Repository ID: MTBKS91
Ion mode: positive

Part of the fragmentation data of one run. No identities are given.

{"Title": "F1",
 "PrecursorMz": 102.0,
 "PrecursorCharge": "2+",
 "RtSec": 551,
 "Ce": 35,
 "peak_mz": [59.0, 60.0, 61.0, 81.6, 83.1, 84.3, 85.1, 86.2, 87.2, 88.1, 89.0, 90.5, 102.0],
 "rel": [3, 10, 3, 100, 2, 2, 2, 2, 1, 1, 1, 11, 1]}

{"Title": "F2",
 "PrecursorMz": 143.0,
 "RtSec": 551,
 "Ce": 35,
 "peak_mz": [97.1, 98.0, 100.1, 102.0, 114.1, 115.1, 120.0, 121.6, 124.1, 125.0],
 "rel": [3, 4, 1, 100, 2, 2, 7, 2, 2, 14]}

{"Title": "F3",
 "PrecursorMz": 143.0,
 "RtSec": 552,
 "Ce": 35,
 "peak_mz": [97.2, 98.1, 102.0, 114.0, 115.0, 120.0, 121.5, 124.1, 125.1],
 "rel": [3, 4, 100, 1, 1, 6, 2, 2, 13]}

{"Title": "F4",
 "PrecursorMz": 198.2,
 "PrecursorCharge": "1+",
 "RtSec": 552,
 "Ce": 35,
 "peak_mz": [69.1, 81.0, 83.1, 93.1, 95.1, 97.1, 107.1, 111.1, 114.0, 121.1, 128.1, 179.1, 180.1, 181.1],
 "rel": [36, 34, 79, 29, 43, 100, 49, 37, 36, 48, 30, 30, 60, 30]}

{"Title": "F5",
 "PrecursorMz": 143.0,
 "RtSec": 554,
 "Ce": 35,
 "peak_mz": [85.0, 97.1, 98.0, 101.9, 114.0, 115.1, 120.0, 121.6, 124.1, 125.0, 126.1],
 "rel": [1, 2, 4, 100, 1, 1, 7, 2, 3, 11, 2]}

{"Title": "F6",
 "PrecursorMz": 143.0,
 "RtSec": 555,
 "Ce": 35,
 "peak_mz": [85.1, 97.1, 98.0, 100.1, 102.0, 114.1, 115.1, 120.0, 121.5, 124.1, 125.1, 126.0],
 "rel": [1, 3, 4, 1, 100, 1, 2, 7, 2, 2, 12, 2]}

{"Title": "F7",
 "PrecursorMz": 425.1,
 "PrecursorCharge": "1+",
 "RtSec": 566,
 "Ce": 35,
 "peak_mz": [184.5, 291.1, 361.2, 365.3, 378.2, 379.1, 389.0, 394.9, 406.3, 407.2, 408.3, 410.1, 415.5, 425.1],
 "rel": [13, 18, 16, 13, 16, 33, 13, 15, 54, 100, 18, 12, 13, 10]}

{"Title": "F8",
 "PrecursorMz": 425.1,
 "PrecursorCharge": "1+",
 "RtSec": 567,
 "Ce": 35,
 "peak_mz": [263.1, 291.1, 351.3, 365.2, 367.2, 378.3, 379.1, 380.3, 383.9, 389.3, 396.9, 406.3, 407.2, 408.3],
 "rel": [11, 15, 11, 23, 12, 18, 17, 19, 18, 11, 23, 64, 100, 15]}

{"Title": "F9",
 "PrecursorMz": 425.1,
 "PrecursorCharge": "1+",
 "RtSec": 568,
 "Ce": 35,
 "peak_mz": [237.2, 262.9, 361.1, 365.3, 378.9, 381.3, 395.1, 396.1, 397.2, 406.3, 407.3, 408.4, 409.1, 415.4],
 "rel": [9, 12, 11, 12, 43, 17, 9, 13, 11, 65, 100, 10, 11, 10]}

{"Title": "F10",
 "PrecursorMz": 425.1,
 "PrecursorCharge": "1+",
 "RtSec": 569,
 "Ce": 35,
 "peak_mz": [351.3, 365.3, 369.1, 378.0, 379.1, 381.1, 383.2, 384.0, 389.3, 397.1, 406.2, 407.2, 408.2, 409.0],
 "rel": [15, 22, 11, 26, 28, 12, 13, 15, 15, 15, 52, 100, 28, 11]}

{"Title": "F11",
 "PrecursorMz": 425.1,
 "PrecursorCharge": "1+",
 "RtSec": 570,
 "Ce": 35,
 "peak_mz": [365.2, 367.3, 378.3, 379.1, 380.2, 381.1, 382.0, 383.2, 384.1, 396.2, 406.3, 407.2, 408.2, 415.3],
 "rel": [19, 12, 19, 23, 11, 20, 10, 11, 12, 10, 56, 100, 16, 10]}

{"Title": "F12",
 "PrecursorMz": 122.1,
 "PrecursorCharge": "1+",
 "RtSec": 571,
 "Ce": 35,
 "peak_mz": [79.0, 81.5, 93.1, 94.0, 95.2, 102.0, 104.1, 105.0],
 "rel": [1, 8, 3, 4, 2, 78, 100, 2]}

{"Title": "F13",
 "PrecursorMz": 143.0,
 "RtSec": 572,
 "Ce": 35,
 "peak_mz": [97.1, 98.0, 102.0, 114.0, 115.0, 120.0, 121.6, 124.2, 125.0, 126.1],
 "rel": [3, 4, 100, 2, 2, 7, 2, 3, 13, 1]}

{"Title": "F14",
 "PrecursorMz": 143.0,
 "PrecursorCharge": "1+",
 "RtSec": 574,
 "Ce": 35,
 "peak_mz": [97.2, 98.0, 100.1, 101.9, 115.1, 120.0, 121.6, 122.7, 124.1, 125.0, 126.0],
 "rel": [3, 3, 1, 100, 1, 6, 2, 1, 3, 13, 2]}

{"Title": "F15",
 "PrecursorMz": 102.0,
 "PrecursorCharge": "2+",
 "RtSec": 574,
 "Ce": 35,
 "peak_mz": [59.0, 60.0, 61.1, 65.4, 66.6, 67.6, 81.6, 83.1, 84.2, 85.1, 90.5],
 "rel": [4, 9, 2, 1, 1, 1, 100, 1, 1, 1, 8]}

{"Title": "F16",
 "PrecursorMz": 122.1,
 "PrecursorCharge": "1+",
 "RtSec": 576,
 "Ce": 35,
 "peak_mz": [81.5, 93.0, 94.0, 95.1, 101.0, 102.0, 104.0, 105.0],
 "rel": [3, 3, 4, 1, 1, 27, 100, 1]}

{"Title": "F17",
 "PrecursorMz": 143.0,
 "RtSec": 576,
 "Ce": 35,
 "peak_mz": [85.0, 97.1, 98.0, 102.1, 114.1, 115.0, 120.0, 121.6, 124.1, 125.0, 126.0],
 "rel": [1, 3, 4, 100, 2, 3, 7, 2, 3, 14, 3]}

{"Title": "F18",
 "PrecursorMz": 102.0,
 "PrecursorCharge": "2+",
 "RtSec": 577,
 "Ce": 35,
 "peak_mz": [58.9, 60.0, 61.0, 81.4, 90.5],
 "rel": [3, 10, 2, 100, 7]}

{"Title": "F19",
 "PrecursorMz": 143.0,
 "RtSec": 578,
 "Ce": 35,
 "peak_mz": [97.1, 98.0, 102.0, 114.0, 115.0, 120.0, 121.6, 124.0, 125.0, 126.0],
 "rel": [3, 5, 100, 2, 2, 6, 2, 2, 14, 1]}

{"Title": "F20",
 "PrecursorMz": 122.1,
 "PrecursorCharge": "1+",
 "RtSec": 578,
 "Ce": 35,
 "peak_mz": [81.6, 93.1, 94.0, 95.1, 101.9, 104.0, 105.0],
 "rel": [10, 2, 4, 2, 100, 89, 2]}

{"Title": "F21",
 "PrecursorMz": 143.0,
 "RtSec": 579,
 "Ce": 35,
 "peak_mz": [97.2, 98.1, 100.2, 102.0, 114.1, 115.1, 120.0, 121.5, 124.1, 125.0, 126.1],
 "rel": [3, 4, 1, 100, 1, 2, 7, 1, 2, 14, 1]}

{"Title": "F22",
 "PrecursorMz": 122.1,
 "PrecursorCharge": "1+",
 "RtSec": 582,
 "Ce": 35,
 "peak_mz": [81.5, 93.1, 94.0, 95.1, 101.9, 104.0],
 "rel": [9, 2, 3, 1, 100, 75]}

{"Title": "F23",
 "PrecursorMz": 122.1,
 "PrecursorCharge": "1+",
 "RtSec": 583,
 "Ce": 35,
 "peak_mz": [81.5, 93.1, 94.0, 95.1, 101.9, 104.1, 105.1],
 "rel": [8, 2, 3, 2, 81, 100, 2]}

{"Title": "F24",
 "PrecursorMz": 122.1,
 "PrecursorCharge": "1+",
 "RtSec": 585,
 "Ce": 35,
 "peak_mz": [81.5, 93.1, 94.1, 95.1, 102.0, 104.1, 105.0, 112.2],
 "rel": [11, 2, 4, 2, 88, 100, 1, 1]}

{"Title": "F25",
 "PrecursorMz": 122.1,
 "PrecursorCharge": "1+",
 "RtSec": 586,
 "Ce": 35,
 "peak_mz": [79.1, 81.5, 93.2, 94.0, 95.1, 101.9, 104.1, 105.0],
 "rel": [1, 11, 2, 4, 2, 100, 96, 1]}

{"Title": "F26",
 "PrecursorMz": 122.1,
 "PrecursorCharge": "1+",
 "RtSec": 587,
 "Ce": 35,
 "peak_mz": [79.1, 81.5, 93.1, 94.0, 95.1, 101.0, 102.0, 104.0, 105.1, 112.3],
 "rel": [1, 7, 2, 4, 2, 2, 66, 100, 2, 1]}

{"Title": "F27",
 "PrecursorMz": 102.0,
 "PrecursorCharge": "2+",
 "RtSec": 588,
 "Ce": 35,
 "peak_mz": [58.9, 60.0, 61.0, 81.4, 90.5, 102.1],
 "rel": [4, 10, 2, 100, 7, 1]}

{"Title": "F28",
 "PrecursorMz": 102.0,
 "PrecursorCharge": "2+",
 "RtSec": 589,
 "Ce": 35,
 "peak_mz": [59.0, 60.0, 61.0, 81.4, 90.4, 101.9],
 "rel": [4, 11, 2, 100, 6, 1]}

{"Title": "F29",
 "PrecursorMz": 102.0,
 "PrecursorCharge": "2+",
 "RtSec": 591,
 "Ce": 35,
 "peak_mz": [59.0, 60.0, 61.0, 65.4, 81.5, 83.1, 84.2, 85.1, 86.2, 87.2, 88.3, 89.3, 90.5, 102.1],
 "rel": [4, 12, 2, 1, 100, 2, 2, 2, 2, 2, 2, 1, 10, 1]}

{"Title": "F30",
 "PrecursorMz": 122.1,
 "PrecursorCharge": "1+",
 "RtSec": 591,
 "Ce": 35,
 "peak_mz": [81.5, 93.1, 94.0, 95.0, 102.0, 104.0, 105.1],
 "rel": [10, 1, 3, 2, 100, 69, 2]}
